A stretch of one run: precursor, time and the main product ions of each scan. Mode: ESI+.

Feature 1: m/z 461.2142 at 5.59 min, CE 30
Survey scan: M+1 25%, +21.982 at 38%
Vs (above 50% of base peak): 58.0580, 60.0121, 67.0261, 70.8787, 70.9733, 111.1215, 125.0645, 133.1708, 147.9254, 174.8592, 178.2262, 207.0923, 219.9156, 238.7581, 303.0661, 312.9613, 326.9927, 333.6954, 387.3023, 393.9138, 421.4427, 438.4404

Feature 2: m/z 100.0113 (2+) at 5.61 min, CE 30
Vs (above 50% of base peak): 59.0605
M (5-20%): 60.0446, 83.0132
W (below 5%): 66.6941

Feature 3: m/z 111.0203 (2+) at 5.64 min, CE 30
Vs (above 50% of base peak): 88.5033, 100.0113
S (20-50%): 77.9988, 79.4979, 87.0042, 88.0044, 91.0059, 98.5122, 99.5124
M (5-20%): 89.0017, 89.5068, 90.5070, 97.0096, 100.5100, 111.0204, 113.9638, 115.9643, 116.9622, 131.9744
W (below 5%): 78.9990, 87.5057, 133.9747

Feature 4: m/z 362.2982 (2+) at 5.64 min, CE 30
Vs (above 50% of base peak): 123.1171, 202.1079, 283.2635, 340.3214
S (20-50%): 81.0700, 85.0650, 86.0965, 102.0918, 135.0805, 140.1436, 184.1337, 284.2667, 302.1965, 312.2553, 312.7573, 341.2443, 341.3247, 583.4695
M (5-20%): 162.0767, 324.2186, 364.2669, 584.4741

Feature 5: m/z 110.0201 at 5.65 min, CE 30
Vs (above 50% of base peak): 87.0041, 110.0202
S (20-50%): 42.0340, 77.9988, 88.0043
M (5-20%): 90.0085, 97.0096, 99.0136, 100.0113
W (below 5%): 68.9934, 77.0012, 78.9990, 86.0065, 89.0083, 91.0059, 96.0093, 98.0142

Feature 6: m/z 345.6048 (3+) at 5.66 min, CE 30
Vs (above 50% of base peak): 123.1174, 202.1079, 311.2957, 368.3541
S (20-50%): 133.6280, 571.9728

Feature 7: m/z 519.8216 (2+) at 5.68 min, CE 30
Vs (above 50% of base peak): 159.0928, 167.0563, 260.7260, 281.0510, 299.0636
S (20-50%): 198.9292

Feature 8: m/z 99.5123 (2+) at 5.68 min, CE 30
Vs (above 50% of base peak): 59.0605
M (5-20%): 60.0446, 65.3751, 101.0713
W (below 5%): 53.5228, 56.7922, 82.8698, 103.6923

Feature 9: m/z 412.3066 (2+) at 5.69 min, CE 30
Vs (above 50% of base peak): 123.1174, 202.1079, 283.2645, 312.2551, 340.3222
S (20-50%): 184.1340, 312.7571
M (5-20%): 109.0652, 140.1435, 151.8302, 203.1129, 283.1709, 324.2180, 333.7321, 341.2437, 341.3242, 417.5952, 426.5713, 426.9454, 448.0571, 637.9495

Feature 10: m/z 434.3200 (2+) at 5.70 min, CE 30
Vs (above 50% of base peak): 102.0916, 123.1170, 340.3219
S (20-50%): 202.1075, 246.1336, 283.2641, 312.2557, 341.3262
M (5-20%): 110.7771, 131.1738, 134.0540, 145.0499, 145.0811, 153.7582, 184.0745, 184.1326, 189.8006, 284.2664, 312.7551, 324.2183, 341.2421, 446.2384

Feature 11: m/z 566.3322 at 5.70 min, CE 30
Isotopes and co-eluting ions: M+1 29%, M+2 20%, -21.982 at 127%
Vs (above 50% of base peak): 566.3318
M (5-20%): 538.3354
W (below 5%): 62.9273, 116.9545, 135.8272, 210.1950, 247.1164

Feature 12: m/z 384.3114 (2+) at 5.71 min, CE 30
Vs (above 50% of base peak): 123.1172, 146.1177, 283.2616, 340.3227, 346.2234
S (20-50%): 81.0700, 102.0919, 184.0740, 264.2691
M (5-20%): 134.2035, 134.4949, 189.0499, 347.2307, 437.1505

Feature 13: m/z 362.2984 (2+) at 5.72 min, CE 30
Vs (above 50% of base peak): 102.0915, 123.1170, 340.3215
S (20-50%): 283.2637, 302.1966
M (5-20%): 81.0700, 84.0809, 124.1206, 284.2671, 303.2004, 341.3244, 362.3000, 424.3062, 441.3314, 540.4265, 541.4295
W (below 5%): 103.0952, 128.1067, 140.1435, 234.1777, 300.2904, 366.3381

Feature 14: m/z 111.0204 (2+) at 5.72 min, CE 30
Vs (above 50% of base peak): 88.5032, 100.0113
S (20-50%): 79.4979, 87.0041, 88.0043, 91.0060, 98.5121, 99.5124, 111.0204
M (5-20%): 77.9988, 78.9989, 89.0017, 89.5068, 90.5070, 97.0096, 100.5099, 113.9638, 115.9642, 116.9622
W (below 5%): 131.9747, 133.9749, 138.9802

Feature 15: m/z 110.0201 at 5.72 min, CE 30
Vs (above 50% of base peak): 110.0201
S (20-50%): 42.0339, 77.9988, 87.0041, 88.0043
M (5-20%): 100.0112
W (below 5%): 59.0492, 68.9934, 78.9989, 86.0065, 89.0085, 90.0083, 91.0058, 96.0094, 97.0096, 98.0140, 99.0135, 107.0197

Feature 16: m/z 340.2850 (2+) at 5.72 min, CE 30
Vs (above 50% of base peak): 123.1171, 258.1706, 283.2635
S (20-50%): 102.0917, 140.1437, 397.3070
M (5-20%): 72.0812, 81.0702, 83.0858, 84.0808, 95.0860, 97.1018, 108.9021, 116.0349, 124.1204, 149.6575, 212.1653, 225.2243, 259.1741, 267.0677, 284.2673, 380.2785

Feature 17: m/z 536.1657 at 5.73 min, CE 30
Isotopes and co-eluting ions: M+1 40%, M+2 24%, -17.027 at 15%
Vs (above 50% of base peak): 299.0620
S (20-50%): 149.0452
M (5-20%): 73.0469, 167.0556, 281.0516, 300.0628, 344.9778, 345.9776, 359.0301, 415.0440

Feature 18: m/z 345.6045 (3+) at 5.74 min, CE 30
Vs (above 50% of base peak): 123.1171, 368.3531
S (20-50%): 193.1380, 202.1083, 302.1964, 311.2947, 369.3572
M (5-20%): 128.1080, 143.4233, 184.1342, 184.1701, 197.8504, 203.1092, 224.0076, 284.1853, 312.2994, 324.2170, 326.2683, 356.3967, 459.5317, 568.4603

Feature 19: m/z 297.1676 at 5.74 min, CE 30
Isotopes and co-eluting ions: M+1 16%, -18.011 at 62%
Vs (above 50% of base peak): 297.1675
M (5-20%): 225.1467
W (below 5%): 55.2063, 68.8391, 70.4634, 96.8321, 227.5021

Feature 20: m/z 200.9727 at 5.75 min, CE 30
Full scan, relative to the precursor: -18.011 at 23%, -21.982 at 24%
Vs (above 50% of base peak): 154.0403, 195.7998

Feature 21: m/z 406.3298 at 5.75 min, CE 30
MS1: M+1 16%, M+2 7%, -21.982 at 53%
Vs (above 50% of base peak): 360.3242
S (20-50%): 184.0742, 406.3313
M (5-20%): 358.3940

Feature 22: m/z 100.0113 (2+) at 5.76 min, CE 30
Vs (above 50% of base peak): 59.0605
M (5-20%): 60.0445
W (below 5%): 49.0002, 57.3140, 87.4492, 103.5719, 104.1328

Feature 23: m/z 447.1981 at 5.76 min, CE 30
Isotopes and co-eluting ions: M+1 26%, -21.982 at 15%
Vs (above 50% of base peak): 218.0460, 264.0876, 292.0811, 296.1145, 324.1137, 352.1074

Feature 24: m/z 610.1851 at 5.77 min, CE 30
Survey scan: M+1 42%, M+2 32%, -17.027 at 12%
Vs (above 50% of base peak): 73.0470, 285.0100, 355.0703
S (20-50%): 91.0577, 167.0560, 221.0855, 239.0961, 299.0621
M (5-20%): 114.0737, 149.0456, 194.8301, 244.2151, 281.0527, 286.0110, 350.2888, 356.0173, 356.0719, 400.9867, 415.0399, 418.9984

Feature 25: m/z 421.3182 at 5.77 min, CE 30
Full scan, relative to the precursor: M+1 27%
Vs (above 50% of base peak): 376.2600
M (5-20%): 377.2635

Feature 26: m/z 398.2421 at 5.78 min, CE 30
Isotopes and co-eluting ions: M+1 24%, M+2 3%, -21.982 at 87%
Vs (above 50% of base peak): 398.2419
W (below 5%): 184.0735, 264.2699, 265.2723

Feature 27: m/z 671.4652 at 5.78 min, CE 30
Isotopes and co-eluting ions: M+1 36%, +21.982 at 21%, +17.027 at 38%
Vs (above 50% of base peak): 81.0700, 83.0859, 95.0858, 149.1322, 261.2220
S (20-50%): 71.0855, 86.0966, 120.9660, 213.0788, 239.2376, 293.7445, 313.2738, 551.5096, 573.4891

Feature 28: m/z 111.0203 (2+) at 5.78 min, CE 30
Vs (above 50% of base peak): 88.5033, 100.0113
S (20-50%): 79.4979, 87.0041, 88.0044, 91.0059, 98.5122, 99.5124, 111.0204
M (5-20%): 77.9988, 78.9989, 89.0016, 89.5068, 90.5070, 97.0097, 100.5100, 113.9638, 116.9621
W (below 5%): 108.5177, 115.9640, 131.9744, 133.9747

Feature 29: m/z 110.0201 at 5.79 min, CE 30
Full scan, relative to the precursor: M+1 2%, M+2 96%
Vs (above 50% of base peak): 87.0041, 110.0202
S (20-50%): 42.0339, 77.9988, 88.0043
M (5-20%): 91.0059, 97.0096, 100.0112
W (below 5%): 68.9933, 77.0012, 78.9989, 86.0064, 89.0084, 90.0083, 96.0094, 98.0139, 99.0135

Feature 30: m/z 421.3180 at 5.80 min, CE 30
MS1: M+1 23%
Vs (above 50% of base peak): 377.2634
S (20-50%): 378.2662
M (5-20%): 376.2617
W (below 5%): 379.2692

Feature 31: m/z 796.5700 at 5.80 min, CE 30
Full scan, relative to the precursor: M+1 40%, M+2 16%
Vs (above 50% of base peak): 184.0731, 376.2608
S (20-50%): 137.0330, 291.8779

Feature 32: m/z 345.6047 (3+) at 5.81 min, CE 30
Vs (above 50% of base peak): 123.1170, 202.1087, 302.1970, 368.3525
S (20-50%): 193.1388, 311.2954
M (5-20%): 124.1211, 127.5110, 140.1441, 148.0849, 153.9914, 326.2683, 326.7741, 351.1494, 369.3570, 571.6346

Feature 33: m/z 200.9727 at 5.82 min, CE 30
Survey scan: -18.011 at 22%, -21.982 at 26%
Vs (above 50% of base peak): 49.0575, 52.0813, 67.0979

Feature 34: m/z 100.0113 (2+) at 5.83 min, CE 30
Vs (above 50% of base peak): 59.0605
M (5-20%): 60.0444
W (below 5%): 55.0544, 72.0446, 83.0129, 83.0857

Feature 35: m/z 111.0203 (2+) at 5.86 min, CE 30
Vs (above 50% of base peak): 88.5033, 100.0113
S (20-50%): 79.4979, 87.0041, 88.0043, 91.0060, 99.5124, 111.0204
M (5-20%): 77.9988, 89.0017, 89.5068, 90.5069, 97.0096, 98.5122, 100.5100, 113.9638, 115.9644, 116.9622
W (below 5%): 78.9989, 131.9744, 133.9747, 138.9802

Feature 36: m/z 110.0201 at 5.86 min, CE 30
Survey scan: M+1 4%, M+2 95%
Vs (above 50% of base peak): 110.0202
S (20-50%): 87.0041
M (5-20%): 42.0339, 77.9988, 88.0043, 100.0112
W (below 5%): 59.0492, 68.9934, 78.9990, 86.0067, 89.0084, 90.0084, 91.0058, 96.0097, 97.0097, 98.0140, 99.0135, 107.0196

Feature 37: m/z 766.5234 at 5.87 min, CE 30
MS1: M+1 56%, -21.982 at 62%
Vs (above 50% of base peak): 437.1941
S (20-50%): 438.1987
W (below 5%): 95.0861, 123.1180, 277.8694, 340.3206, 437.1179

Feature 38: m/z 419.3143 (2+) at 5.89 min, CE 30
Vs (above 50% of base peak): 123.1170, 202.1078, 283.2639, 312.2537, 340.3216
S (20-50%): 184.1342, 216.1234, 312.7545
M (5-20%): 95.0857, 102.0916, 140.1438, 159.0652, 284.2680, 289.1286, 324.2182, 325.2643, 341.2442, 341.3260, 356.3544, 416.2313, 417.2347, 540.4230

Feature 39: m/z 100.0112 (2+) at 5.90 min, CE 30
Vs (above 50% of base peak): 59.0605
M (5-20%): 60.0445
W (below 5%): 67.0651, 95.1998, 128.0191

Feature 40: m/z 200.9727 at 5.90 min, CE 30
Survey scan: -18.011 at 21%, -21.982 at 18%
Vs (above 50% of base peak): 57.0702, 84.0806, 86.0960, 102.0916, 137.9875, 145.0506, 145.1012, 154.0414, 173.0964
S (20-50%): 72.0446, 74.0968, 81.0701, 88.0756, 100.0758, 114.9716, 130.1590, 137.0556, 159.1175

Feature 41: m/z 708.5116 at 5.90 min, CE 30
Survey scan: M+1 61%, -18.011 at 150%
Vs (above 50% of base peak): 495.2669, 551.3293
M (5-20%): 184.0741, 439.2039, 496.2714, 552.3315, 607.3871, 608.3967
W (below 5%): 331.0853, 340.8642, 474.0977, 495.1955, 495.3587, 582.3276

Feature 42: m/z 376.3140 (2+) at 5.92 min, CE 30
Vs (above 50% of base peak): 123.1171, 202.1084, 311.2962, 326.2688, 368.3538
S (20-50%): 85.0651, 140.1440, 184.1336, 302.1944, 312.2977, 341.2436, 369.3576, 611.4960
M (5-20%): 81.0699, 102.0917, 210.8986, 234.1775, 235.0519, 293.1898, 324.2170, 326.7725, 376.3131

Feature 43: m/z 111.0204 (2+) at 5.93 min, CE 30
Vs (above 50% of base peak): 88.5032, 100.0113
S (20-50%): 79.4979, 87.0041, 88.0044, 91.0060, 99.5124, 111.0204
M (5-20%): 77.9988, 89.0016, 89.5068, 90.5071, 97.0096, 98.5121, 100.5100, 113.9638, 115.9641, 116.9621
W (below 5%): 78.9992, 108.5179, 133.9750, 138.9803

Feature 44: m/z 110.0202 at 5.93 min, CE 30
Vs (above 50% of base peak): 110.0202
S (20-50%): 87.0041
M (5-20%): 42.0340, 77.9988, 88.0043, 98.0139, 100.0112
W (below 5%): 59.0493, 68.9934, 78.9990, 86.0066, 89.0084, 90.0083, 91.0058, 96.0094, 97.0096, 99.0135, 107.0197

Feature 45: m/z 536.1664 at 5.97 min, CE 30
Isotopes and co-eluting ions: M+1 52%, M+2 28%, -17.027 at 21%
Vs (above 50% of base peak): 299.0624
S (20-50%): 149.0450, 167.0559, 281.0512, 344.9756
M (5-20%): 73.0472, 91.0578, 114.0740, 223.0647, 282.0541, 300.0621, 359.0299, 415.0376
W (below 5%): 79.0930, 132.8897

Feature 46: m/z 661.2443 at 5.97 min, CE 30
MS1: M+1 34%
Vs (above 50% of base peak): 203.0707
M (5-20%): 204.0740, 269.1182
W (below 5%): 136.0620, 203.0954, 293.0820, 309.1131

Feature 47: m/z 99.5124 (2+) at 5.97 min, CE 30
Vs (above 50% of base peak): 59.0605
M (5-20%): 60.0446, 83.0858, 101.0711
W (below 5%): 55.0549, 58.6795, 89.2036, 136.0950, 188.6932

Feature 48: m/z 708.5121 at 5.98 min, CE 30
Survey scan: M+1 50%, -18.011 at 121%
Vs (above 50% of base peak): 495.2668, 551.3295
M (5-20%): 439.2020, 496.2707, 552.3334, 607.3918
W (below 5%): 184.0741, 440.2109, 545.2410, 608.3943

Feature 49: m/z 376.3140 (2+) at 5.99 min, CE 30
Vs (above 50% of base peak): 102.0915, 123.1170, 311.2950, 368.3530
S (20-50%): 302.1966
M (5-20%): 81.0700, 84.0808, 128.1071, 202.1082, 303.2000, 312.2982, 326.2702, 369.3565, 376.3128, 424.3076, 441.3322, 568.4587, 569.4585
W (below 5%): 103.0954, 124.1202, 140.1442, 234.1773

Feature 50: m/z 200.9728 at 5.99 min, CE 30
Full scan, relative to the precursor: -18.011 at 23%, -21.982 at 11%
Vs (above 50% of base peak): 126.8971

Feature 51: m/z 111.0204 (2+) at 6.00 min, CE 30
Vs (above 50% of base peak): 88.5033, 99.5124, 100.0113
S (20-50%): 79.4980, 87.0041, 88.0044, 91.0060, 98.5122, 111.0204
M (5-20%): 77.9988, 89.0016, 89.5068, 90.5070, 97.0097, 100.5100, 113.9639, 115.9640, 116.9621
W (below 5%): 78.9990, 108.5182, 131.9743, 133.9746

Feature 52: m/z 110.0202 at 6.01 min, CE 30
Vs (above 50% of base peak): 110.0202
S (20-50%): 42.0340, 87.0042
M (5-20%): 77.9988, 88.0044, 89.0084, 98.0139, 100.0113
W (below 5%): 59.0493, 68.9933, 78.9989, 86.0065, 90.0082, 91.0059, 96.0094, 97.0096, 99.0135, 107.0201

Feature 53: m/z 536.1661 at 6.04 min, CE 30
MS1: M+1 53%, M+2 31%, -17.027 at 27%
Vs (above 50% of base peak): 299.0622
S (20-50%): 149.0449, 167.0561, 281.0516, 344.9770
M (5-20%): 73.0471, 91.0578, 190.0716, 223.0642, 225.0436, 239.0956, 282.0541, 282.2797, 300.0643, 322.0800, 359.0300, 415.0379
W (below 5%): 153.0461, 278.7105, 326.9667, 360.0272, 382.0421

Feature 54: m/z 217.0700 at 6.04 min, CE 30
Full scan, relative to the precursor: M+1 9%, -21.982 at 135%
Vs (above 50% of base peak): 52.9243, 217.0696

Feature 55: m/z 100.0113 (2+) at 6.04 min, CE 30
Vs (above 50% of base peak): 59.0605
M (5-20%): 60.0445
W (below 5%): 47.0452, 95.7282

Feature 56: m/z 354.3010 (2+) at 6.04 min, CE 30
Vs (above 50% of base peak): 123.1171, 258.1704, 311.2957, 368.3518
S (20-50%): 81.0699, 103.0757, 140.1440, 308.9010, 397.3063
M (5-20%): 88.2651, 91.0581, 95.1968, 102.0915, 124.6044, 259.1733, 285.0124, 354.3060, 369.3596, 380.2812

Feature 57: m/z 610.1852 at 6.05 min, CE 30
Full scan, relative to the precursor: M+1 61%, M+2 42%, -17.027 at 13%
Vs (above 50% of base peak): 285.0103, 355.0707
S (20-50%): 73.0469, 91.0575, 114.0735, 221.0849, 239.0954, 299.0623, 418.9958
M (5-20%): 149.0452, 167.0556, 190.0719, 281.0518, 286.0104, 300.0628, 303.0218, 344.9777, 356.0718, 373.0808, 400.9848, 415.0374, 531.2425

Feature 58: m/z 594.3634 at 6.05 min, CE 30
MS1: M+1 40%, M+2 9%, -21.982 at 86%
Vs (above 50% of base peak): 594.3636
M (5-20%): 566.3673
W (below 5%): 66.0420, 83.0861, 89.0594

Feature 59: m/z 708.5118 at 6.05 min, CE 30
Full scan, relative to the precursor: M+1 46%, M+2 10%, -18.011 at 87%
Vs (above 50% of base peak): 495.2664, 551.3293
M (5-20%): 439.2042, 496.2697, 552.3339, 607.3928
W (below 5%): 184.0738, 368.3535, 608.3945

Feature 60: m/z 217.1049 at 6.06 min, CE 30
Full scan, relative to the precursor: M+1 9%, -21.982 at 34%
Vs (above 50% of base peak): 217.1050
W (below 5%): 49.3619, 64.6871, 77.6258, 107.3336, 131.4252, 151.7526

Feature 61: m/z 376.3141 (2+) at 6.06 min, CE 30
Vs (above 50% of base peak): 102.0915, 123.1170, 368.3528
S (20-50%): 302.1967, 311.2951
M (5-20%): 81.0700, 84.0809, 303.1994, 312.2992, 369.3562, 376.3153, 441.3331, 568.4573, 569.4628
W (below 5%): 95.0859, 103.0952, 124.1206, 128.1069, 234.1781, 394.3695, 424.3065, 690.5621

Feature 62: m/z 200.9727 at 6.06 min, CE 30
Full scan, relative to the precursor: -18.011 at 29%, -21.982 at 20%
Vs (above 50% of base peak): 63.9320, 77.7275, 111.5022, 132.5867, 187.4743

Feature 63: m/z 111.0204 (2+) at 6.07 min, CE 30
Vs (above 50% of base peak): 88.5033, 99.5124, 100.0113
S (20-50%): 79.4980, 87.0042, 88.0044, 89.5068, 91.0060, 98.5122, 111.0204
M (5-20%): 77.9988, 89.0018, 90.5070, 97.0096, 100.5099, 113.9638, 115.9642, 116.9623
W (below 5%): 78.9990, 131.9746, 133.9747, 134.9727

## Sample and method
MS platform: Thermo Orbitrap Exploris 120
Study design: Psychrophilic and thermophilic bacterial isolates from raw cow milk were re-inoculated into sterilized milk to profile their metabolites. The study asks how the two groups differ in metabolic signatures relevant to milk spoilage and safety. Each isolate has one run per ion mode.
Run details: group: psychrophile; strain: isolate D73; method: positive ion mode; material: sterilized milk culture; treatment: psychrophilic isolate inoculated, 6.5 C for 10 days
Title: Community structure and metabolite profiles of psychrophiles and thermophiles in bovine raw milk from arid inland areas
